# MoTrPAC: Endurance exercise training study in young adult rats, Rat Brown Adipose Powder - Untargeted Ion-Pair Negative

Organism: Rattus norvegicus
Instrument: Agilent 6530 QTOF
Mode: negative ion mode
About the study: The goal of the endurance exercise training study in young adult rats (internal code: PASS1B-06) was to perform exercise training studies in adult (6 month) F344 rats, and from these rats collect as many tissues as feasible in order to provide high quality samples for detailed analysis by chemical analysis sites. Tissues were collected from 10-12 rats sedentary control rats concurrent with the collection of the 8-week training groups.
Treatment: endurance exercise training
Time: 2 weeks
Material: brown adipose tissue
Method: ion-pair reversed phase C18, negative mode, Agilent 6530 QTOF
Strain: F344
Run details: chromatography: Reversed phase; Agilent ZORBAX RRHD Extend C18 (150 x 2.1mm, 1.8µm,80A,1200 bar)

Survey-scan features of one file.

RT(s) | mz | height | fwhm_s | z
883 | 544.261 | 5.4e3 | 29 | -
886 | 701.292 | 8.2e3 | 5 | 1
886 | 1044.175 | 7.6e3 | 5 | -
886 | 567.355 | 7.0e3 | 4 | 1
886 | 1129.153 | 6.1e3 | 5 | -
886 | 960.200 | 4.0e3 | 5 | -
887 | 571.854 | 6.7e3 | 8 | -
887 | 496.312 | 5.6e3 | 23 | 1
887 | 706.274 | 5.5e3 | 5 | -
887 | 401.899 | 4.8e3 | 13 | -
887 | 298.157 | 4.6e3 | 18 | -
887 | 894.945 | 4.4e3 | 6 | -
887 | 231.943 | 3.1e3 | 14 | -
888 | 544.278 | 1.1e4 | 9 | 1
888 | 765.245 | 9.4e3 | 7 | -
888 | 653.247 | 7.1e3 | 7 | -
888 | 656.830 | 6.1e3 | 7 | -
888 | 486.875 | 5.5e3 | 8 | -
888 | 741.807 | 4.3e3 | 10 | -
888 | 1020.175 | 4.0e3 | 4 | -
888 | 523.305 | 4.0e3 | 5 | -
888 | 677.288 | 4.0e3 | 6 | -
888 | 132.924 | 3.4e3 | 17 | -
889 | 557.426 | 7.4e3 | 7 | 1
889 | 920.024 | 4.2e3 | 15 | -
889 | 489.365 | 3.8e3 | 12 | 1
889 | 1005.001 | 3.0e3 | 7 | -
891 | 410.236 | 1.2e4 | 6 | 1
891 | 685.273 | 5.3e3 | 6 | -
891 | 561.357 | 3.6e3 | 33 | -
892 | 670.233 | 1.1e4 | 7 | -
892 | 653.299 | 7.5e3 | 9 | 1
892 | 557.383 | 6.7e3 | 6 | -
892 | 407.189 | 6.4e3 | 11 | -
892 | 552.331 | 5.8e3 | 6 | -
892 | 953.494 | 5.2e3 | 5 | -
892 | 592.300 | 4.0e3 | 6 | -
892 | 840.188 | 3.7e3 | 5 | -
892 | 933.430 | 3.7e3 | 5 | -
892 | 605.245 | 3.5e3 | 5 | -
892 | 756.215 | 3.2e3 | 3 | -
892 | 225.186 | 2.9e3 | 8 | -
892 | 818.497 | 2.9e3 | 5 | -
892 | 1018.408 | 2.6e3 | 8 | -
892 | 554.301 | 2.4e3 | 18 | -
893 | 592.252 | 7.7e3 | 6 | -
893 | 1019.610 | 6.2e3 | 5 | 1
893 | 645.306 | 6.2e3 | 10 | -
893 | 802.470 | 4.0e3 | 5 | -
893 | 1124.651 | 4.0e3 | 6 | -
893 | 566.333 | 3.2e3 | 8 | -
893 | 652.379 | 3.0e3 | 7 | -
893 | 998.286 | 2.8e3 | 8 | 1
893 | 674.360 | 2.6e3 | 11 | -
894 | 751.276 | 1.2e4 | 5 | 1
894 | 561.256 | 1.0e4 | 6 | -
894 | 836.254 | 1.0e4 | 5 | -
894 | 531.347 | 9.5e3 | 5 | -
894 | 929.493 | 7.8e3 | 5 | 1
894 | 646.234 | 5.1e3 | 5 | -
894 | 921.230 | 4.9e3 | 5 | -
894 | 1014.472 | 4.2e3 | 5 | -
894 | 835.048 | 4.2e3 | 12 | -
894 | 824.450 | 2.5e3 | 5 | -
894 | 1099.449 | 2.4e3 | 5 | -
896 | 665.095 | 1.1e4 | 12 | 1
896 | 411.165 | 1.0e4 | 12 | -
896 | 594.302 | 7.6e3 | 5 | -
896 | 651.375 | 7.3e3 | 10 | -
896 | 673.357 | 7.0e3 | 10 | -
896 | 750.071 | 6.7e3 | 12 | -
896 | 835.511 | 5.3e3 | 7 | 1
896 | 367.217 | 4.4e3 | 5 | -
896 | 758.334 | 4.0e3 | 8 | -
896 | 779.211 | 4.0e3 | 7 | -
896 | 843.313 | 3.7e3 | 7 | -
896 | 412.162 | 2.9e3 | 11 | -
896 | 928.289 | 2.5e3 | 9 | -
896 | 509.322 | 2.4e3 | 6 | -
897 | 1002.321 | 8.8e3 | 7 | 1
897 | 303.233 | 8.3e3 | 5 | -
897 | 811.513 | 7.2e3 | 3 | 1
897 | 1026.321 | 6.9e3 | 7 | 1
897 | 714.298 | 6.5e3 | 6 | -
897 | 850.467 | 6.2e3 | 6 | -
897 | 694.233 | 5.2e3 | 6 | -
897 | 161.093 | 4.2e3 | 4 | -
897 | 436.252 | 3.8e3 | 3 | -
897 | 740.258 | 3.2e3 | 5 | -
897 | 205.083 | 3.1e3 | 6 | -
897 | 977.491 | 3.1e3 | 3 | -
897 | 506.348 | 3.0e3 | 6 | -
897 | 944.941 | 2.8e3 | 5 | -
897 | 639.410 | 2.7e3 | 8 | -
897 | 706.284 | 2.7e3 | 8 | -
898 | 482.349 | 5.5e3 | 5 | -
898 | 485.324 | 3.8e3 | 5 | -
898 | 986.607 | 3.2e3 | 5 | 1
899 | 775.276 | 1.3e4 | 5 | 1
899 | 860.252 | 1.1e4 | 5 | 1
899 | 1148.653 | 1.0e4 | 5 | 1
899 | 687.324 | 6.6e3 | 5 | 1
899 | 684.349 | 6.0e3 | 5 | 1
899 | 1128.588 | 5.9e3 | 4 | 1
899 | 682.282 | 5.3e3 | 5 | -
899 | 945.231 | 5.0e3 | 7 | 1
899 | 1001.564 | 4.4e3 | 4 | 1
899 | 1030.209 | 2.9e3 | 12 | -
899 | 854.502 | 2.8e3 | 7 | 1
900 | 1114.621 | 1.2e4 | 4 | -
900 | 653.292 | 8.4e3 | 5 | 1
900 | 1074.319 | 4.3e3 | 9 | 1
900 | 911.202 | 4.1e3 | 6 | 1
900 | 528.306 | 3.7e3 | 5 | -
900 | 1094.559 | 3.0e3 | 4 | -
900 | 446.289 | 2.8e3 | 6 | -
900 | 588.335 | 2.4e3 | 5 | -
901 | 741.245 | 1.2e4 | 5 | 1
901 | 1019.610 | 1.1e4 | 5 | 1
901 | 655.423 | 9.5e3 | 5 | 1
901 | 557.363 | 6.9e3 | 5 | 1
901 | 543.307 | 6.3e3 | 6 | -
901 | 826.222 | 6.2e3 | 6 | 1
901 | 647.320 | 6.1e3 | 6 | -
901 | 546.287 | 3.2e3 | 18 | -
902 | 995.610 | 1.1e4 | 5 | 1
902 | 1090.621 | 1.1e4 | 5 | -
902 | 522.289 | 5.4e3 | 5 | -
902 | 1175.600 | 4.4e3 | 4 | 1
902 | 540.333 | 3.5e3 | 6 | 1
902 | 1104.588 | 3.5e3 | 5 | 1
902 | 731.212 | 3.4e3 | 8 | -
902 | 386.237 | 3.3e3 | 5 | -
902 | 1097.678 | 3.2e3 | 4 | 1
902 | 970.354 | 2.7e3 | 5 | 1
902 | 1165.567 | 2.7e3 | 4 | 1
903 | 1185.630 | 1.1e4 | 4 | 1
903 | 663.325 | 1.1e4 | 6 | 1
903 | 660.350 | 9.4e3 | 5 | 1
903 | 646.234 | 6.9e3 | 5 | 1
903 | 558.289 | 6.0e3 | 5 | -
903 | 504.311 | 5.0e3 | 7 | -
903 | 1080.590 | 3.7e3 | 5 | 1
903 | 830.502 | 3.5e3 | 6 | 1
903 | 1176.162 | 3.4e3 | 6 | -
903 | 564.333 | 2.7e3 | 4 | -
904 | 921.231 | 1.1e4 | 6 | 1
904 | 858.532 | 7.5e3 | 4 | 1
904 | 1006.209 | 7.0e3 | 6 | 1
904 | 271.228 | 5.5e3 | 5 | -
904 | 349.205 | 5.4e3 | 4 | -
904 | 1091.187 | 5.0e3 | 6 | 1
904 | 447.216 | 4.9e3 | 4 | -
904 | 943.510 | 3.3e3 | 6 | -
904 | 816.486 | 2.3e3 | 5 | -
905 | 603.405 | 1.2e4 | 11 | 1
905 | 1050.320 | 1.2e4 | 7 | 1
905 | 433.236 | 1.1e4 | 6 | 1
905 | 607.337 | 9.8e3 | 5 | 1
905 | 1116.635 | 4.7e3 | 5 | 1
905 | 502.293 | 3.0e3 | 4 | -
906 | 852.238 | 9.0e3 | 5 | 1
906 | 679.307 | 6.4e3 | 5 | -
906 | 937.214 | 6.3e3 | 5 | 1
906 | 251.202 | 4.4e3 | 5 | -
906 | 1022.192 | 4.0e3 | 5 | -
906 | 544.282 | 4.0e3 | 4 | -
906 | 1072.299 | 3.3e3 | 6 | 1
906 | 1107.168 | 3.1e3 | 5 | -
906 | 425.181 | 2.6e3 | 11 | -
907 | 631.336 | 1.1e4 | 6 | 1
907 | 307.195 | 8.3e3 | 5 | -
907 | 496.237 | 6.9e3 | 8 | -
907 | 628.361 | 6.7e3 | 5 | 1
907 | 647.320 | 6.6e3 | 5 | -
907 | 611.271 | 4.4e3 | 5 | 1
907 | 568.253 | 4.1e3 | 5 | -
907 | 472.303 | 3.7e3 | 5 | -
907 | 567.290 | 3.4e3 | 6 | -
907 | 1048.362 | 2.5e3 | 8 | 1
907 | 405.261 | 2.3e3 | 4 | -
908 | 680.365 | 4.3e3 | 6 | 1
908 | 765.469 | 4.0e3 | 5 | 1
908 | 834.533 | 3.7e3 | 7 | 1
908 | 1076.653 | 2.7e3 | 6 | 1
908 | 696.251 | 2.3e3 | 8 | -
908 | 480.309 | 2.3e3 | 4 | -
909 | 897.230 | 9.5e3 | 6 | -
909 | 982.209 | 7.2e3 | 6 | -
909 | 573.423 | 5.9e3 | 5 | 1
909 | 636.351 | 4.8e3 | 6 | 1
909 | 639.327 | 4.5e3 | 5 | -
909 | 1067.188 | 4.5e3 | 5 | 1
909 | 1052.652 | 4.3e3 | 4 | 1
909 | 1152.164 | 3.5e3 | 6 | -
909 | 569.324 | 2.4e3 | 13 | -
909 | 1137.629 | 2.3e3 | 4 | -
910 | 607.262 | 5.3e3 | 5 | 1
910 | 367.232 | 3.7e3 | 12 | -
910 | 592.324 | 2.9e3 | 7 | -
910 | 629.244 | 2.4e3 | 5 | -
911 | 424.178 | 1.1e4 | 13 | -
911 | 572.304 | 9.4e3 | 5 | 1
911 | 571.854 | 9.2e3 | 11 | -
911 | 381.233 | 9.1e3 | 5 | 1
911 | 594.269 | 8.2e3 | 5 | 1
911 | 486.877 | 7.4e3 | 13 | -
911 | 741.810 | 6.9e3 | 11 | -
911 | 656.832 | 6.8e3 | 11 | -
911 | 826.786 | 5.7e3 | 10 | -
911 | 297.244 | 4.7e3 | 7 | -
911 | 473.232 | 4.3e3 | 5 | -
911 | 911.764 | 4.0e3 | 9 | -
911 | 656.366 | 3.7e3 | 6 | 1
911 | 764.227 | 3.7e3 | 5 | -
911 | 316.921 | 3.7e3 | 13 | -
911 | 593.367 | 3.5e3 | 5 | -
911 | 764.088 | 3.4e3 | 11 | 1
911 | 574.334 | 3.0e3 | 6 | -
911 | 849.066 | 2.9e3 | 9 | 1
911 | 390.312 | 2.3e3 | 47 | -
912 | 401.899 | 6.7e3 | 12 | -
912 | 594.133 | 5.4e3 | 11 | -
912 | 679.111 | 4.2e3 | 10 | 1
912 | 996.742 | 3.2e3 | 10 | -
912 | 849.202 | 3.0e3 | 4 | -
912 | 1081.718 | 2.4e3 | 9 | -
912 | 1166.697 | 2.4e3 | 8 | -
913 | 438.269 | 1.1e4 | 5 | 1
913 | 886.213 | 6.3e3 | 4 | 1
913 | 502.294 | 4.9e3 | 5 | 1
913 | 231.944 | 4.6e3 | 12 | -
913 | 161.094 | 2.9e3 | 8 | -
913 | 593.307 | 2.5e3 | 6 | -
914 | 716.256 | 1.2e4 | 5 | 1
914 | 801.234 | 9.2e3 | 6 | 1
914 | 458.349 | 7.9e3 | 5 | 1
914 | 604.362 | 7.9e3 | 5 | -
914 | 549.320 | 7.4e3 | 6 | 1
914 | 425.258 | 6.8e3 | 5 | 1
914 | 971.189 | 5.7e3 | 5 | -
914 | 461.322 | 5.4e3 | 5 | 1
914 | 1056.167 | 4.7e3 | 4 | -
914 | 543.327 | 4.3e3 | 6 | -
914 | 923.654 | 4.0e3 | 4 | -
914 | 386.194 | 3.4e3 | 4 | -
914 | 570.324 | 3.4e3 | 9 | -
914 | 461.364 | 3.3e3 | 5 | -
914 | 692.316 | 3.2e3 | 7 | -
914 | 398.327 | 3.1e3 | 5 | -
914 | 1141.145 | 3.1e3 | 4 | -
914 | 205.083 | 3.1e3 | 5 | -
914 | 540.351 | 2.9e3 | 4 | -
914 | 568.325 | 2.5e3 | 7 | -
914 | 719.275 | 2.4e3 | 6 | -
914 | 414.357 | 2.3e3 | 5 | -
915 | 585.305 | 1.2e4 | 6 | -
915 | 563.272 | 1.2e4 | 4 | 1
915 | 753.291 | 1.0e4 | 4 | 1
915 | 687.383 | 9.1e3 | 5 | 1
915 | 838.269 | 7.9e3 | 4 | -
915 | 923.246 | 5.4e3 | 4 | 1
915 | 648.250 | 4.8e3 | 4 | -
915 | 713.352 | 4.3e3 | 5 | 1
915 | 586.316 | 3.8e3 | 5 | -
915 | 733.228 | 3.8e3 | 4 | -
915 | 1008.223 | 3.2e3 | 4 | -
915 | 673.367 | 3.1e3 | 6 | 1
915 | 1093.200 | 2.4e3 | 4 | -
915 | 946.353 | 2.4e3 | 4 | -
916 | 924.371 | 1.3e4 | 5 | 1
916 | 481.331 | 8.5e3 | 3 | 1
916 | 460.284 | 5.1e3 | 5 | 1
916 | 792.189 | 3.9e3 | 4 | -
916 | 684.409 | 3.8e3 | 5 | 1
916 | 469.284 | 2.6e3 | 6 | -
916 | 877.166 | 2.6e3 | 6 | -
916 | 1041.633 | 2.4e3 | 5 | -
916 | 1126.614 | 2.4e3 | 7 | -
916 | 299.202 | 2.2e3 | 6 | -
917 | 1078.668 | 1.1e4 | 4 | 1
917 | 528.311 | 1.1e4 | 5 | -
917 | 622.234 | 8.4e3 | 5 | 1
917 | 1019.651 | 6.0e3 | 5 | 1
917 | 707.211 | 5.7e3 | 5 | -
917 | 973.626 | 5.6e3 | 4 | 1
917 | 633.353 | 3.3e3 | 5 | -
917 | 521.310 | 2.5e3 | 6 | -
917 | 1164.650 | 2.3e3 | 4 | -
918 | 1032.589 | 1.1e4 | 5 | 1
918 | 728.281 | 7.2e3 | 10 | 1
918 | 534.282 | 7.0e3 | 6 | -
918 | 359.221 | 4.3e3 | 4 | -
918 | 1117.565 | 4.3e3 | 5 | 1
918 | 515.275 | 3.3e3 | 7 | -
919 | 540.332 | 6.4e3 | 6 | 1
919 | 1134.657 | 5.7e3 | 5 | 1
919 | 528.475 | 4.5e3 | 10 | 1
919 | 806.501 | 4.2e3 | 11 | -
919 | 143.992 | 4.0e3 | 19 | -
919 | 721.326 | 3.8e3 | 7 | -
919 | 382.296 | 3.6e3 | 4 | -
919 | 362.195 | 3.5e3 | 5 | -
919 | 820.516 | 3.4e3 | 8 | -
919 | 1131.679 | 3.3e3 | 5 | 1
919 | 530.303 | 3.1e3 | 5 | -
919 | 792.484 | 2.9e3 | 7 | 1
919 | 724.303 | 2.9e3 | 9 | -
919 | 385.271 | 2.4e3 | 7 | -
920 | 309.205 | 1.2e4 | 6 | 1
920 | 807.507 | 4.0e3 | 6 | 1
920 | 904.569 | 3.9e3 | 5 | 1
920 | 718.352 | 2.5e3 | 7 | -
920 | 391.208 | 2.3e3 | 4 | -
921 | 1045.666 | 9.8e3 | 5 | 1
921 | 950.386 | 9.3e3 | 6 | 1
921 | 351.221 | 4.8e3 | 6 | -
921 | 1067.648 | 3.9e3 | 5 | 1
921 | 494.215 | 3.8e3 | 6 | 1
921 | 608.357 | 3.3e3 | 6 | -
921 | 568.344 | 2.8e3 | 6 | -
922 | 572.317 | 1.1e4 | 7 | 1
922 | 982.209 | 8.0e3 | 10 | 1
922 | 484.364 | 5.8e3 | 6 | 1
922 | 1067.186 | 5.8e3 | 6 | 1
922 | 1152.163 | 3.7e3 | 6 | -
922 | 742.271 | 3.5e3 | 5 | 1
922 | 487.341 | 3.5e3 | 6 | 1
922 | 381.247 | 3.3e3 | 11 | -
922 | 1026.318 | 3.3e3 | 8 | 1
922 | 569.344 | 3.2e3 | 6 | -
922 | 1094.647 | 2.9e3 | 6 | 1
922 | 1152.624 | 2.7e3 | 6 | 1
922 | 570.344 | 2.3e3 | 6 | -
923 | 684.299 | 5.3e3 | 5 | -
923 | 283.264 | 4.3e3 | 31 | -
923 | 141.017 | 3.3e3 | 29 | -
923 | 704.298 | 3.1e3 | 4 | -
924 | 1058.604 | 9.0e3 | 5 | 1
924 | 321.211 | 7.7e3 | 5 | -
924 | 1143.581 | 5.0e3 | 6 | 1
924 | 966.639 | 3.0e3 | 4 | 1
924 | 547.323 | 2.5e3 | 6 | -
925 | 957.596 | 1.0e4 | 4 | 1
925 | 818.204 | 9.7e3 | 7 | 1
925 | 1078.668 | 9.6e3 | 7 | 1
925 | 559.375 | 4.5e3 | 4 | -
925 | 979.576 | 4.3e3 | 4 | 1
925 | 988.158 | 4.1e3 | 7 | 1
925 | 541.290 | 3.8e3 | 6 | 1
925 | 1064.555 | 3.1e3 | 4 | 1
925 | 622.372 | 2.5e3 | 6 | -
925 | 645.276 | 2.4e3 | 5 | -
925 | 363.222 | 2.3e3 | 5 | -
926 | 1104.685 | 6.9e3 | 5 | 1
926 | 1084.620 | 6.7e3 | 5 | 1
926 | 903.181 | 5.4e3 | 8 | 1
926 | 662.366 | 5.3e3 | 7 | 1
926 | 665.340 | 5.0e3 | 6 | -
926 | 1163.646 | 4.1e3 | 7 | 1
926 | 1169.598 | 3.6e3 | 4 | 1
926 | 609.355 | 3.3e3 | 6 | 1
926 | 1073.136 | 3.3e3 | 6 | 1
926 | 437.291 | 3.0e3 | 6 | 1
927 | 753.292 | 1.2e4 | 6 | 1
927 | 923.247 | 1.0e4 | 6 | 1
927 | 729.387 | 7.7e3 | 6 | 1
927 | 1008.223 | 6.5e3 | 6 | 1
927 | 774.565 | 6.0e3 | 4 | -
927 | 498.248 | 5.3e3 | 6 | 1
927 | 633.352 | 4.7e3 | 6 | 1
927 | 1189.661 | 3.7e3 | 5 | 1
927 | 613.288 | 3.6e3 | 6 | -
927 | 630.376 | 2.3e3 | 5 | -
928 | 338.195 | 1.0e4 | 5 | -
928 | 335.220 | 9.5e3 | 6 | 1
928 | 435.252 | 6.7e3 | 6 | -
928 | 571.854 | 6.0e3 | 7 | -
928 | 1093.201 | 5.9e3 | 6 | 1
928 | 395.248 | 5.8e3 | 6 | -
928 | 848.581 | 5.4e3 | 4 | 1
928 | 1052.334 | 4.7e3 | 9 | 1
928 | 826.786 | 4.3e3 | 5 | -
928 | 1178.180 | 4.0e3 | 5 | 1
928 | 507.442 | 3.9e3 | 4 | -
928 | 420.198 | 2.3e3 | 5 | -
928 | 748.551 | 2.3e3 | 5 | -
929 | 486.877 | 7.1e3 | 8 | -
929 | 656.831 | 6.8e3 | 5 | -
929 | 741.809 | 5.9e3 | 5 | -
929 | 231.943 | 3.0e3 | 8 | -
929 | 821.434 | 2.9e3 | 5 | -
929 | 996.739 | 2.8e3 | 4 | -
929 | 457.401 | 2.6e3 | 6 | -
929 | 313.170 | 2.6e3 | 89 | -
929 | 1081.718 | 2.6e3 | 4 | -
929 | 603.437 | 2.4e3 | 4 | -
930 | 511.304 | 8.5e3 | 6 | -
930 | 413.291 | 6.6e3 | 5 | -
930 | 655.473 | 4.3e3 | 4 | -
